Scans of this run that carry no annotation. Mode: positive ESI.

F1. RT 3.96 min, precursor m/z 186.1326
75.0202   5; 80.0491   6; 109.1026   5; 127.0910   12; 135.0856   6; 145.1053   20; 163.1146   100; 164.1157   9; 165.1026   6; 181.1255   91; 181.9541   6; 186.1304   66

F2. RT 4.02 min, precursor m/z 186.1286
75.0262   5; 127.0967   5; 145.1008   18; 163.1153   100; 164.1148   18; 181.1262   39; 186.1317   54

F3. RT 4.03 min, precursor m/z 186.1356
77.0026   5; 87.0244   6; 108.9543   4; 127.0936   13; 145.1047   13; 146.1063   5; 162.0042   5; 163.1155   100; 163.9368   5; 165.1148   5; 177.0196   5; 181.1228   37; 181.9536   6; 182.1273   6; 186.1322   67

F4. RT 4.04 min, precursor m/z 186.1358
95.0204   5; 144.9582   6; 145.1101   20; 163.1153   100; 164.1134   14; 181.1236   63

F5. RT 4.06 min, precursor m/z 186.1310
77.0071   6; 93.0340   4; 99.0625   5; 114.9723   5; 127.0908   12; 128.0758   6; 142.0774   6; 145.1053   11; 161.0999   5; 163.1137   100; 164.1168   15; 165.1149   11; 167.1101   5; 181.1235   41; 186.1299   91

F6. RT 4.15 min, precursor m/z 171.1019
85.0671   24; 99.0454   71; 101.0225   28; 107.0876   14; 111.0489   19; 125.0950   13; 126.1019   18; 130.0618   19; 131.1084   15; 135.0770   20; 153.0871   15; 154.0992   15; 166.0056   22; 171.1044   100

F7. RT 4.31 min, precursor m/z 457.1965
159.0762   9; 191.1000   8; 238.1377   8; 239.0882   9; 281.1455   7; 306.1216   11; 315.0438   6; 329.1253   9; 397.2405   11; 419.1013   7; 441.4047   6; 454.2358   11; 457.1928   100

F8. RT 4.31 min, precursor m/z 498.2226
119.0860   4; 133.0818   7; 159.0815   7; 171.0833   6; 173.0942   5; 191.0751   4; 203.1327   6; 215.1322   5; 229.1073   5; 245.1479   5; 253.1370   6; 262.1340   5; 273.1215   4; 275.1515   4; 281.1671   6; 283.1263   6; 335.2183   5; 387.1420   5; 436.2272   10; 437.1816   4; 443.3139   6; 457.2035   100; 458.2066   17; 469.2927   5; 475.2172   28; 476.2108   15; 496.2550   5; 498.2245   8

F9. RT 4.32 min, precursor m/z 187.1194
97.9901   11; 98.9070   2; 114.0864   7; 125.0907   3; 128.0711   12; 135.0843   8; 146.9570   4; 163.1131   17; 168.1105   6; 181.1210   3; 187.1199   100

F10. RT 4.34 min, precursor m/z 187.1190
145.9263   23; 163.1168   100; 164.1124   24; 164.1865   8; 181.0186   12; 181.1181   17; 182.9603   21

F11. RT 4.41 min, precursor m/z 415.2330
159.1132   22; 171.0982   22; 173.0856   39; 181.0451   28; 191.0658   46; 217.0840   33; 223.0905   21; 227.1272   21; 231.0623   22; 232.0714   9; 253.0703   20; 256.1195   26; 260.9234   41; 288.7107   9; 329.2142   21; 333.1176   17; 353.0965   23; 353.1985   34; 359.1837   19; 368.1502   20; 413.2269   5; 415.2277   100

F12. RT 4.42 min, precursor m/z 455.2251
121.0622   30; 132.0697   45; 135.0440   31; 139.0331   41; 174.1155   47; 211.0962   43; 220.0752   23; 231.1400   43; 245.1470   46; 246.1132   44; 279.1514   28; 291.0292   49; 297.1335   35; 333.9934   34; 397.0548   30; 410.9124   28; 413.0168   50; 423.2357   37; 435.0755   30; 450.4467   15; 452.2790   31; 453.2856   100

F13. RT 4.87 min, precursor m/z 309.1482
107.0532   98; 123.0817   34; 147.0780   39; 161.0549   100; 162.0733   22; 171.0812   47; 179.1259   37; 186.0724   71; 201.0923   37; 205.0721   73; 213.0892   38; 214.0646   61; 235.0674   49; 250.1370   52; 307.2200   70

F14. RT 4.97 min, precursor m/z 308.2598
158.1255   3; 166.0840   10; 170.1324   9; 185.0385   9; 231.1707   8; 257.2338   2; 296.0920   9; 308.2582   100

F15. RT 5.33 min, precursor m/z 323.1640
155.0826   17; 162.0588   100; 168.1041   23; 171.1044   59; 176.0775   76; 177.0897   62; 178.0909   26; 193.0917   46; 202.0942   58; 203.1038   51; 220.0870   32; 227.0589   34; 231.0719   28; 235.1137   42; 243.0977   22; 245.0703   41; 277.0883   26; 283.1168   35; 307.1633   72; 321.1644   54; 321.1987   63

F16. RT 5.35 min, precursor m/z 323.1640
141.0902   53; 147.0750   40; 159.0802   61; 171.0830   43; 176.0799   100; 184.0933   53; 222.0630   39; 227.0281   37; 235.1345   67; 239.1299   72; 253.1255   38; 255.1003   43; 278.2284   39; 321.2529   36

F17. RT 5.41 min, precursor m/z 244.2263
226.2095   8; 227.2010   11; 228.1945   5; 244.2298   100

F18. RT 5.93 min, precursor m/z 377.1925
95.0849   15; 119.0474   13; 202.1277   12; 206.1218   8; 277.1613   13; 297.2383   100; 298.2420   17; 301.1674   10; 319.1783   8; 323.1929   9; 335.1577   11; 336.9904   13; 341.1997   15; 354.1954   10; 357.2621   12; 359.1964   11; 361.2297   12

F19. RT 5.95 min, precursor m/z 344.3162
88.0720   21; 161.1278   10; 189.1313   11; 227.1629   12; 229.1546   10; 235.2023   10; 265.2186   8; 283.2621   25; 285.1303   11; 300.1220   13; 311.2194   15; 339.1158   10; 341.1271   3; 344.3187   100

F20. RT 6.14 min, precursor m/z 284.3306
123.0768   6; 202.0108   6; 248.2479   6; 249.1502   2; 268.2990   5; 269.2125   4; 271.2841   5; 277.9861   5; 284.3273   100

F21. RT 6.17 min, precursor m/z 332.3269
91.0533   6; 111.0829   2; 119.0864   3; 159.1180   2; 209.1095   2; 224.9946   1; 237.1989   2; 240.2663   14; 241.2679   1; 242.2679   1; 265.0340   2; 271.1072   2; 312.3490   2; 332.3313   100

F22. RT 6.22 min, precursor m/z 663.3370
117.0860   6; 168.0438   5; 183.0995   4; 207.1400   3; 212.1211   3; 231.0063   3; 256.1073   3; 256.8997   3; 283.1691   3; 341.2068   3; 353.1483   3; 374.1963   3; 386.1883   3; 395.2765   4; 435.0929   3; 457.3509   3; 461.2976   3; 483.3230   4; 490.2901   3; 511.2610   4; 543.3922   20; 562.3957   3; 577.3320   3; 619.9668   4; 631.4669   5; 637.0312   4; 661.4487   4; 663.3331   100

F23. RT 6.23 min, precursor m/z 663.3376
118.0853   2; 146.0926   3; 211.1587   3; 236.2155   3; 265.0998   2; 268.1492   2; 271.1028   3; 279.1349   3; 317.1914   2; 345.2267   2; 361.1945   3; 379.2790   2; 383.2771   2; 403.3307   2; 423.2588   2; 431.0985   2; 434.1902   3; 452.2699   3; 459.3446   2; 519.2883   2; 543.3802   6; 544.3866   4; 563.4172   3; 583.4413   3; 584.3863   2; 626.4707   2; 649.4519   3; 663.3360   100

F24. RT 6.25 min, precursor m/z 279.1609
149.0213   100; 150.0249   15; 153.0923   25; 165.0607   26; 176.9680   12; 205.0818   22; 211.1660   14; 227.1304   10; 259.0954   14; 262.2511   24; 267.0123   21

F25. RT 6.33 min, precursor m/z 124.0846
123.0587   8; 123.0970   5; 124.0384   12; 124.0862   100; 124.1168   11

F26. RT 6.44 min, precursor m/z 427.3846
123.0801   5; 125.0199   6; 198.0832   6; 235.1367   6; 253.9989   4; 261.2333   4; 309.2757   5; 324.3260   100; 325.3304   27; 326.3302   9; 341.2324   6; 385.1774   6; 408.3160   5; 409.3391   5; 427.3868   32

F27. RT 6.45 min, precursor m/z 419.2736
167.0289   10; 287.1815   10; 294.3633   4; 307.2321   11; 395.1760   9; 396.1718   10; 417.2542   4; 419.2790   100

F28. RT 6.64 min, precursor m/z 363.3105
122.0554   14; 133.0858   27; 195.1263   35; 213.2253   26; 232.0721   15; 240.2720   25; 255.1809   11; 257.2436   19; 263.1177   10; 294.1431   12; 320.9714   7; 327.2751   8; 330.3031   6; 361.3729   17; 363.3057   100

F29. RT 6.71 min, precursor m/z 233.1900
233.0990   10; 233.1247   14; 233.1898   100

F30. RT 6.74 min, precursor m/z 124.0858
124.0340   20; 124.0869   100

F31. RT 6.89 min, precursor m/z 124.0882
123.0907   11; 124.0359   21; 124.0869   100; 124.1821   1; 124.2879   2; 124.3706   2

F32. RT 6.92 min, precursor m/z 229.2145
83.0859   91; 89.0583   42; 97.0987   85; 103.0722   96; 123.0740   100; 131.0984   68; 195.1399   85; 200.9480   19

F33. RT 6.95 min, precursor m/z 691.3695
133.0827   4; 151.1099   5; 177.0020   4; 195.1326   4; 203.0965   4; 226.1593   5; 249.1815   5; 269.1412   4; 279.1248   4; 284.2765   4; 291.2072   4; 309.1403   5; 311.2966   3; 343.2158   4; 371.2312   4; 375.0329   4; 399.2339   3; 403.2451   4; 491.3345   4; 571.4255   7; 572.4160   11; 587.4085   7; 591.4349   4; 611.3984   4; 639.4130   4; 675.5120   4; 688.3824   5; 691.3645   100

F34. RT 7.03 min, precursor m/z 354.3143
99.0600   6; 101.0618   8; 111.0837   8; 117.0763   7; 122.0682   7; 131.0883   10; 147.0815   14; 212.2382   6; 251.2579   9; 259.2340   8; 266.2149   4; 313.2848   4; 313.8628   6; 331.3024   100; 332.3091   25; 335.2826   4; 349.3169   4; 352.3196   4; 354.3167   97

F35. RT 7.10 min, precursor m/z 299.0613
175.0261   9; 195.8359   9; 223.0899   5; 227.0308   19; 248.9836   23; 256.2589   18; 257.2397   21; 258.0313   12; 265.0123   3; 266.9977   29; 267.9993   21; 281.0559   25; 283.0283   48; 283.8436   4; 284.0301   30; 285.0063   16; 299.0626   100

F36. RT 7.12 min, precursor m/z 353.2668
101.0415   8; 108.0503   8; 109.1018   9; 117.0743   7; 129.0678   5; 138.9537   3; 161.0968   9; 167.1766   8; 253.0986   9; 253.2967   6; 255.2218   5; 283.0367   5; 284.0450   7; 299.0597   16; 300.0656   6; 313.2872   4; 331.3024   67; 332.3027   16; 353.2691   100

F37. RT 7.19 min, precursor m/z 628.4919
99.0847   10; 121.0957   8; 123.0682   8; 133.0870   14; 173.1327   10; 177.1104   8; 189.1102   7; 195.2087   8; 211.1484   8; 216.1557   6; 224.1265   6; 241.2519   7; 283.2491   13; 285.2831   12; 301.1392   8; 331.1730   10; 341.1685   7; 353.2188   8; 362.2050   8; 373.3306   6; 411.1625   6; 457.2588   6; 516.3448   6; 567.4281   14; 611.4820   11; 612.4708   20; 625.4286   9; 628.4943   100

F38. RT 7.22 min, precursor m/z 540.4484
75.0816   9; 89.0581   13; 133.0827   31; 177.1097   16; 189.1593   6; 193.1606   7; 197.1349   8; 202.1550   8; 219.1765   10; 285.2758   9; 287.1457   8; 291.0872   8; 299.3213   6; 313.2700   8; 323.1404   10; 323.1908   8; 326.1589   8; 327.2022   16; 328.1905   10; 373.1942   7; 380.2652   8; 392.3438   7; 415.2529   6; 483.3403   6; 495.3214   7; 523.4150   100; 524.4092   31; 540.4423   73

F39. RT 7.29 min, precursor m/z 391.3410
113.1322   8; 133.0894   12; 136.0777   10; 151.0902   6; 177.1087   10; 178.1152   7; 191.0507   7; 195.1204   48; 227.0307   8; 251.0436   8; 253.1570   9; 265.0779   3; 350.1421   8; 376.1296   4; 389.2616   13; 391.3373   100

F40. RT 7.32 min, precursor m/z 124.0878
123.6643   2; 123.9341   2; 124.0368   30; 124.0854   100

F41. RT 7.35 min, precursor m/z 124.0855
123.0642   3; 123.0901   4; 124.0376   23; 124.0855   100

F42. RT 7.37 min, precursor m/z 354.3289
93.0369   9; 95.0167   13; 97.0439   10; 101.0424   6; 143.1004   7; 169.0861   7; 187.1364   9; 199.1465   5; 215.1688   7; 245.2249   7; 252.2740   7; 268.2688   9; 275.2477   8; 277.2116   8; 289.1385   5; 301.2455   8; 313.2991   14; 314.2886   6; 319.1130   5; 331.3022   100; 332.3042   33; 333.3012   6; 337.3047   7; 349.3156   7; 350.3070   4; 352.3050   11

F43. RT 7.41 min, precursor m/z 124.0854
123.0807   4; 123.0919   4; 124.0394   11; 124.0867   100

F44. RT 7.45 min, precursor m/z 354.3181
95.0165   6; 97.0512   6; 99.0636   4; 101.0378   4; 313.2934   16; 331.3024   100; 332.3041   23; 333.3058   5; 354.3179   71

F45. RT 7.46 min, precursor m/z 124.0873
123.0870   6; 124.0367   12; 124.0866   100

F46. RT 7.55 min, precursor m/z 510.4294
83.0834   16; 113.1281   18; 117.0884   23; 133.0838   14; 163.0753   16; 165.0527   13; 185.1314   19; 193.0826   19; 201.1639   16; 203.1844   15; 221.1887   16; 227.0419   18; 253.1284   18; 257.2568   12; 261.1355   26; 267.1108   16; 283.1708   18; 303.1898   16; 327.2315   16; 353.2477   14; 371.2454   14; 385.3403   17; 391.3360   18; 421.3396   14; 493.4134   100; 494.3304   18; 494.4053   57; 495.4055   18

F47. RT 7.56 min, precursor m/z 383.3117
133.0997   16; 174.1361   13; 191.1741   7; 213.1074   10; 245.2166   7; 253.2371   8; 295.1504   11; 334.2940   4; 342.1258   4; 364.2064   4; 365.2412   10; 381.1470   8; 381.2702   8; 381.3542   3; 383.3166   100

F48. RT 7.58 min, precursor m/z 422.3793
89.0574   11; 91.0777   20; 95.0832   21; 97.0650   13; 151.0922   9; 151.1168   20; 165.1223   18; 171.1436   10; 172.1517   11; 177.1075   13; 184.1182   11; 189.1713   12; 195.1207   35; 213.1077   13; 248.0914   9; 261.1547   9; 296.3340   13; 320.2562   12; 327.2155   17; 361.3238   11; 366.1971   8; 380.3374   8; 405.3022   13; 405.3607   100; 406.3642   35; 420.2706   10

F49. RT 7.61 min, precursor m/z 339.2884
111.0782   6; 165.1167   2; 195.9424   3; 239.2343   4; 296.1634   11; 337.3053   4; 339.2852   100

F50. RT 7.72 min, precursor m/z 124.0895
123.0896   6; 124.0385   17; 124.0859   100; 124.2770   1

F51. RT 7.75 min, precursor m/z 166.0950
124.0889   3; 125.0698   15; 125.0886   10; 151.0088   9; 166.0978   100

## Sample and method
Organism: Homo sapiens
Mass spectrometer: maXis
Preparation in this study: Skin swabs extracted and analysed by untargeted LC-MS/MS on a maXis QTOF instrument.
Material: skin swab
Clinical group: healthy
Data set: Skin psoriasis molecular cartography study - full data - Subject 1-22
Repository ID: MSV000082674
